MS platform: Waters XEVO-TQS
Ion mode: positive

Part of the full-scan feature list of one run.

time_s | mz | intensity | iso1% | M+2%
595 | 798.511 | 1.3e7 | - | -
597 | 687.459 | 1.4e7 | - | -
603 | 750.570 | 1.6e7 | - | -
603 | 687.395 | 1.4e7 | - | -
603 | 402.035 | 1.3e7 | - | -
609 | 683.298 | 1.5e7 | - | -
611 | 326.626 | 1.3e7 | - | -
612 | 516.618 | 1.3e7 | - | -
613 | 334.820 | 1.4e7 | - | -
615 | 535.437 | 1.3e7 | - | -
617 | 402.419 | 1.4e7 | - | -
618 | 612.569 | 1.5e7 | - | -
620 | 612.633 | 1.5e7 | - | -
622 | 331.555 | 1.6e7 | - | -
623 | 687.459 | 1.2e7 | - | -
625 | 612.889 | 1.5e7 | - | -
630 | 609.369 | 2.0e7 | - | -
630 | 613.145 | 1.5e7 | - | -
631 | 751.146 | 1.4e7 | - | -
632 | 750.698 | 1.4e7 | - | -
632 | 268.498 | 1.3e7 | - | -
633 | 612.377 | 2.1e7 | - | -
634 | 612.505 | 1.8e7 | - | -
634 | 613.209 | 1.3e7 | - | -
635 | 799.087 | 1.3e7 | - | -
636 | 613.017 | 1.5e7 | - | -
636 | 90.967 | 1.4e7 | - | -
638 | 460.031 | 1.2e7 | - | -
639 | 612.441 | 1.9e7 | - | -
639 | 331.555 | 1.5e7 | - | -
639 | 613.081 | 1.5e7 | - | -
641 | 537.165 | 1.6e7 | - | -
645 | 612.761 | 1.5e7 | - | -
645 | 326.626 | 1.5e7 | - | -
646 | 612.697 | 1.6e7 | - | -
646 | 798.959 | 1.3e7 | - | -
647 | 799.023 | 1.4e7 | - | -
647 | 798.895 | 1.4e7 | - | -
647 | 570.643 | 1.3e7 | - | -
648 | 612.953 | 1.4e7 | - | -
648 | 751.210 | 1.3e7 | - | -
649 | 460.480 | 1.3e7 | - | -
650 | 268.498 | 1.5e7 | - | -
650 | 750.570 | 1.2e7 | - | -
651 | 536.333 | 2.2e7 | - | -
651 | 91.159 | 1.2e7 | - | -
652 | 537.357 | 1.3e7 | - | -
655 | 460.352 | 1.3e7 | - | -
656 | 537.293 | 1.7e7 | - | -
656 | 401.907 | 1.3e7 | - | -
658 | 798.767 | 1.4e7 | - | -
658 | 362.794 | 1.2e7 | - | -
661 | 750.634 | 1.3e7 | - | -
663 | 570.131 | 1.3e7 | - | -
664 | 536.909 | 1.9e7 | - | -
664 | 90.903 | 1.2e7 | - | -
666 | 537.101 | 1.9e7 | - | -
666 | 460.415 | 1.3e7 | - | -
667 | 612.825 | 1.5e7 | - | -
668 | 536.525 | 1.6e7 | - | -
668 | 798.895 | 1.2e7 | - | -
669 | 536.845 | 1.8e7 | - | -
669 | 401.971 | 1.7e7 | - | -
670 | 459.967 | 1.5e7 | - | -
671 | 387.760 | 1.2e7 | - | -
673 | 516.618 | 1.5e7 | - | -
673 | 570.643 | 1.3e7 | - | -
674 | 535.437 | 1.5e7 | - | -
674 | 612.761 | 1.3e7 | - | -
676 | 535.501 | 2.1e7 | - | -
676 | 537.934 | 1.2e7 | - | -
677 | 91.095 | 1.3e7 | - | -
678 | 537.998 | 1.3e7 | - | -
678 | 613.081 | 1.3e7 | - | -
679 | 487.877 | 1.4e7 | - | -
682 | 516.682 | 1.2e7 | - | -
684 | 834.226 | 1.3e7 | - | -
685 | 460.223 | 1.4e7 | - | -
686 | 536.589 | 1.6e7 | - | -
687 | 536.973 | 1.8e7 | - | -
687 | 537.229 | 1.5e7 | - | -
687 | 831.410 | 1.2e7 | - | -
687 | 538.126 | 1.2e7 | - | -
687 | 570.067 | 1.2e7 | - | -
689 | 798.959 | 1.3e7 | - | -
691 | 90.967 | 1.3e7 | - | -
692 | 798.831 | 1.2e7 | - | -
693 | 538.061 | 1.3e7 | - | -
694 | 613.017 | 1.3e7 | - | -
695 | 536.397 | 2.0e7 | - | -
695 | 536.461 | 1.8e7 | - | -
695 | 536.781 | 1.7e7 | - | -
695 | 331.555 | 1.5e7 | - | -
695 | 537.998 | 1.3e7 | - | -
696 | 537.037 | 1.7e7 | - | -
696 | 537.293 | 1.3e7 | - | -
696 | 537.869 | 1.2e7 | - | -
697 | 536.717 | 1.8e7 | - | -
699 | 536.653 | 1.6e7 | - | -
700 | 362.794 | 1.3e7 | - | -
